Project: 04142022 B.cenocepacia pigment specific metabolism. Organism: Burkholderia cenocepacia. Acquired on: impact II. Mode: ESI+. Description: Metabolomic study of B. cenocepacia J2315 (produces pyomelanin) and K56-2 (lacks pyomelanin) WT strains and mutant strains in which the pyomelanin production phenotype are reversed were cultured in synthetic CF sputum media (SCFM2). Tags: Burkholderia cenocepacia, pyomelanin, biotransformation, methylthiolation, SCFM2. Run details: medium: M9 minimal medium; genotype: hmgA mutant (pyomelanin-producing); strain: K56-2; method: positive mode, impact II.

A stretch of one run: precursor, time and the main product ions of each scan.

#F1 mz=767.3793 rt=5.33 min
[70.065]=6.0,[88.076]=9.2,[105.102]=11.9,[131.082]=9.1,[159.077]=16.4,[249.156]=15.7,[301.175]=5.5,[319.186]=5.8,[336.187]=6.7,[767.379]=100.0

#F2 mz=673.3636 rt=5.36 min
[341.168]=35.1,[342.173]=5.4,[355.184]=100.0,[356.188]=17.4

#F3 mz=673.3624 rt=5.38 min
[341.168]=33.3,[342.172]=4.8,[355.184]=100.0,[356.187]=16.4

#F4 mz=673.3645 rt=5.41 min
[333.200]=4.3,[341.168]=34.7,[355.184]=100.0,[356.187]=18.3

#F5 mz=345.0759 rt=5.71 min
[97.077]=5.5,[171.030]=7.2,[199.024]=39.2,[200.028]=5.6,[211.996]=26.0,[213.002]=10.6,[214.012]=6.5,[227.020]=17.7,[245.984]=21.6,[261.008]=100.0,[262.011]=12.0,[263.004]=9.8,[345.076]=4.4

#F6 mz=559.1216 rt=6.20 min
[139.084]=13.4,[159.092]=4.0,[267.131]=7.0,[429.057]=11.3,[559.121]=100.0

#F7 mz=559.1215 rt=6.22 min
[139.084]=10.5,[267.131]=8.7,[429.059]=10.1,[559.121]=100.0

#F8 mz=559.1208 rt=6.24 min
[139.084]=10.4,[171.056]=5.1,[267.134]=7.3,[272.178]=6.9,[429.058]=11.5,[559.120]=100.0

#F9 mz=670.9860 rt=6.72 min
[261.007]=4.7,[282.989]=95.2,[283.995]=23.5,[284.986]=10.1,[346.987]=100.0,[347.990]=11.4,[348.985]=12.0

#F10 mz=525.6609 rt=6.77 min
[199.025]=22.5,[211.997]=10.7,[213.003]=5.3,[227.020]=23.3,[245.984]=7.5,[261.008]=100.0,[262.011]=15.9,[263.003]=14.6,[525.662]=5.2

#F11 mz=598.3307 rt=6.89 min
[296.147]=13.4,[297.178]=4.7,[325.174]=100.0,[326.177]=14.4

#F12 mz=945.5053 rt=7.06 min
[297.149]=7.6,[313.143]=5.5,[315.160]=4.3,[341.139]=25.2,[359.150]=24.3,[523.319]=5.3,[569.321]=10.3,[597.317]=5.9,[643.321]=100.0,[644.325]=31.8,[645.328]=7.2

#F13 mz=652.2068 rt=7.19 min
[199.024]=10.0,[227.020]=12.2,[261.007]=100.0,[262.010]=14.4,[263.004]=12.4,[303.192]=11.7,[334.208]=4.6,[499.205]=46.9,[499.706]=24.4,[500.205]=13.0,[500.706]=5.8

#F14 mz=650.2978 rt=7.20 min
[131.082]=4.7,[177.087]=5.1,[199.025]=9.0,[227.020]=14.8,[247.178]=4.1,[261.008]=100.0,[262.011]=9.1,[263.004]=8.3,[303.192]=17.3,[334.209]=5.2,[499.205]=55.5,[499.707]=19.7,[500.206]=6.2

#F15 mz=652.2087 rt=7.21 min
[199.024]=7.9,[227.020]=12.8,[261.008]=100.0,[262.011]=12.3,[263.004]=12.9,[303.192]=9.3,[334.209]=4.7,[499.206]=52.7,[499.707]=24.5,[500.207]=13.3,[500.706]=5.5

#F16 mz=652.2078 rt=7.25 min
[199.025]=11.6,[227.020]=17.3,[261.008]=100.0,[262.010]=10.0,[263.003]=14.2,[499.205]=50.1,[499.707]=26.1,[500.205]=15.4,[500.705]=5.1

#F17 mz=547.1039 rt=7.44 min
[139.085]=10.6,[171.056]=4.2,[196.094]=5.1,[267.132]=8.9,[417.041]=11.2,[547.102]=100.0

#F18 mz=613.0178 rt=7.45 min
[199.025]=8.0,[227.020]=11.0,[261.007]=100.0,[262.011]=10.2,[263.003]=10.8,[289.003]=53.7,[290.005]=6.3,[290.999]=5.0,[307.012]=7.5

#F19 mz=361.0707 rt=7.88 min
[85.077]=9.4,[215.973]=4.9,[228.944]=11.0,[230.996]=30.4,[243.969]=12.6,[261.978]=33.9,[277.002]=100.0,[278.004]=9.9,[278.998]=8.4,[361.072]=26.3

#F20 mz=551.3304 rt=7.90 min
[210.111]=12.2,[245.078]=5.5,[364.210]=50.1,[365.214]=10.4,[551.330]=100.0

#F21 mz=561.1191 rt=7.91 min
[171.056]=5.2,[283.111]=4.7,[301.120]=100.0,[302.122]=10.3,[561.118]=57.5

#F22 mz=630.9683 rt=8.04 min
[326.979]=100.0,[327.982]=11.2,[328.974]=10.6

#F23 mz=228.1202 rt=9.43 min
[140.038]=33.3,[158.048]=30.4,[208.109]=32.3,[217.113]=100.0

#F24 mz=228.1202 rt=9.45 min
[201.589]=5.3,[207.607]=29.8,[208.108]=10.1,[216.612]=100.0,[217.114]=24.4,[225.618]=9.8

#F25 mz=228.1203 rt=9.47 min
[201.588]=5.3,[207.607]=29.3,[208.598]=6.9,[216.613]=100.0,[217.115]=19.9,[225.618]=11.3

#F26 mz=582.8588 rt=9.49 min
[376.259]=5.0,[395.233]=100.0,[395.734]=40.3,[396.235]=12.9,[404.240]=65.4,[404.741]=31.3,[405.243]=8.5,[582.859]=73.0

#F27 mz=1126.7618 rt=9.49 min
[376.259]=100.0,[377.263]=21.5,[751.510]=23.2,[752.513]=10.4

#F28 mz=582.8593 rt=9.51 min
[376.261]=5.2,[395.233]=100.0,[395.734]=50.7,[396.234]=13.4,[404.239]=79.6,[404.741]=34.0,[405.243]=8.6,[582.858]=81.2

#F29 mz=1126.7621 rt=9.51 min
[376.259]=100.0,[377.263]=22.0,[751.511]=23.5,[752.514]=10.2

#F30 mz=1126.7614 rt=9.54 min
[376.259]=100.0,[377.264]=21.4,[751.511]=27.3,[752.512]=10.1

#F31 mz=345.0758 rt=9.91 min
[123.028]=4.7,[124.034]=5.7,[138.050]=4.0,[171.030]=5.6,[199.024]=54.9,[200.029]=4.3,[211.996]=36.3,[213.002]=12.3,[214.010]=6.7,[227.021]=26.8,[230.961]=6.1,[245.984]=21.4,[261.007]=100.0,[262.010]=14.9,[263.004]=9.0

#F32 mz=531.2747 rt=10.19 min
[91.054]=4.6,[119.086]=100.0,[120.088]=9.8,[133.064]=13.1,[135.080]=4.0,[263.126]=4.2,[529.279]=17.3

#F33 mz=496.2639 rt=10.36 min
[89.059]=5.3,[105.070]=19.9,[121.065]=6.1,[133.086]=4.6,[496.263]=100.0

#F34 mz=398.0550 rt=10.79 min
[171.030]=4.5,[199.024]=41.8,[200.028]=6.8,[211.996]=30.1,[213.002]=7.3,[214.012]=5.7,[227.020]=23.9,[245.984]=20.1,[261.007]=100.0,[262.010]=10.9,[263.004]=4.7

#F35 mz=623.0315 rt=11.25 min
[289.942]=24.8,[393.970]=40.2,[455.988]=23.5,[540.005]=68.9,[623.030]=100.0

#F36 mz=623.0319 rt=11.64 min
[269.938]=23.7,[393.970]=43.8,[413.978]=35.7,[540.007]=73.8,[558.016]=33.1,[623.030]=100.0

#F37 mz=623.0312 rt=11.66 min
[289.945]=28.4,[393.970]=33.9,[477.991]=38.1,[540.004]=74.6,[623.033]=100.0

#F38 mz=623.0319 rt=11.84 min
[413.977]=32.4,[455.989]=30.6,[540.007]=65.1,[623.030]=100.0

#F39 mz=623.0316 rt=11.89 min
[393.972]=34.5,[475.997]=42.4,[477.988]=44.9,[540.005]=83.9,[623.030]=100.0

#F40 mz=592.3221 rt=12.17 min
[105.070]=16.0,[592.320]=100.0

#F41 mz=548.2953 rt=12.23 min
[105.070]=17.3,[548.294]=100.0

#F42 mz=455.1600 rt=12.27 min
[119.086]=5.5,[135.080]=3.7,[455.159]=100.0

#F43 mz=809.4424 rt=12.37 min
[385.179]=2.1,[809.446]=100.0

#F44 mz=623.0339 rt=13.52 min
[105.070]=27.4,[540.008]=52.7,[623.032]=100.0

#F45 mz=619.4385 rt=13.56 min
[105.070]=4.4,[540.005]=4.6,[619.439]=100.0

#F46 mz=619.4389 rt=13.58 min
[105.070]=5.1,[619.439]=100.0

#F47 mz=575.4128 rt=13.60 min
[105.069]=7.1,[575.413]=100.0

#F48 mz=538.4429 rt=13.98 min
[83.086]=6.8,[351.324]=47.3,[352.326]=7.7,[377.340]=77.6,[378.343]=18.7,[417.371]=45.9,[418.373]=17.0,[473.434]=4.6,[491.444]=20.6,[492.448]=8.1,[538.445]=100.0

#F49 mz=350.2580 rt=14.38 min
[112.028]=84.2,[131.002]=61.1,[231.144]=67.5,[295.195]=18.8,[350.258]=100.0

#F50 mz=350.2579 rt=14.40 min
[112.028]=58.2,[121.034]=17.1,[131.002]=35.4,[149.013]=15.5,[223.048]=14.9,[231.144]=47.2,[295.194]=18.5,[350.258]=100.0

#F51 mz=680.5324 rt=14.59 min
[350.258]=15.2,[350.760]=6.3,[353.266]=100.0,[354.270]=20.9,[515.395]=8.3,[515.897]=5.3

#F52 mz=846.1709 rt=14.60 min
[350.259]=100.0,[350.761]=43.4,[351.262]=13.3,[515.396]=50.9,[515.898]=34.3,[516.401]=11.3

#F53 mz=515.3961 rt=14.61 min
[71.085]=4.4,[85.100]=8.4,[95.085]=4.6,[109.101]=5.4,[112.028]=27.6,[121.034]=4.7,[131.002]=13.6,[223.049]=22.9,[231.144]=46.4,[240.150]=6.2,[295.194]=16.3,[313.205]=10.7,[331.215]=11.0,[350.258]=100.0,[350.758]=38.7,[351.261]=12.6,[387.243]=21.0,[515.395]=54.0

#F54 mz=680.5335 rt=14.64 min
[350.258]=14.4,[350.760]=5.9,[353.266]=100.0,[354.270]=19.4,[515.396]=7.5,[515.898]=4.5

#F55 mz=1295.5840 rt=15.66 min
[659.286]=100.0,[660.290]=33.3,[661.293]=7.4,[977.435]=14.0,[977.937]=14.7,[978.440]=8.4,[1295.583]=49.8

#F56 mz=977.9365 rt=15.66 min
[659.287]=100.0,[660.290]=37.1,[661.292]=8.3,[974.929]=4.2,[977.936]=96.6

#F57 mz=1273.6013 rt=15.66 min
[581.242]=40.3,[582.246]=10.8,[637.305]=100.0,[638.308]=32.3,[639.311]=6.5,[1273.600]=54.1

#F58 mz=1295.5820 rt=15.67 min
[659.287]=100.0,[660.290]=34.1,[661.294]=7.3,[977.436]=13.1,[977.937]=14.2,[978.438]=8.2,[1295.584]=47.5

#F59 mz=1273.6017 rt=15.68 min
[581.243]=14.0,[582.247]=4.2,[637.305]=100.0,[638.308]=34.5,[639.312]=6.5,[1273.602]=47.1

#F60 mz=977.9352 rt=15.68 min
[659.288]=100.0,[660.291]=34.1,[661.294]=5.8,[974.930]=4.3,[977.937]=81.5

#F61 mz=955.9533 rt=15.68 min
[581.242]=27.8,[582.247]=9.0,[637.305]=100.0,[638.308]=34.3,[639.312]=7.3

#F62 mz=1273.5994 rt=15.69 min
[581.243]=15.0,[582.246]=4.8,[637.306]=100.0,[638.309]=33.7,[639.312]=5.9,[1273.601]=36.3

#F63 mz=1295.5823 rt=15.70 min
[659.287]=100.0,[660.291]=32.4,[661.294]=6.6,[977.435]=12.6,[977.938]=13.8,[978.439]=7.5,[1295.584]=44.0
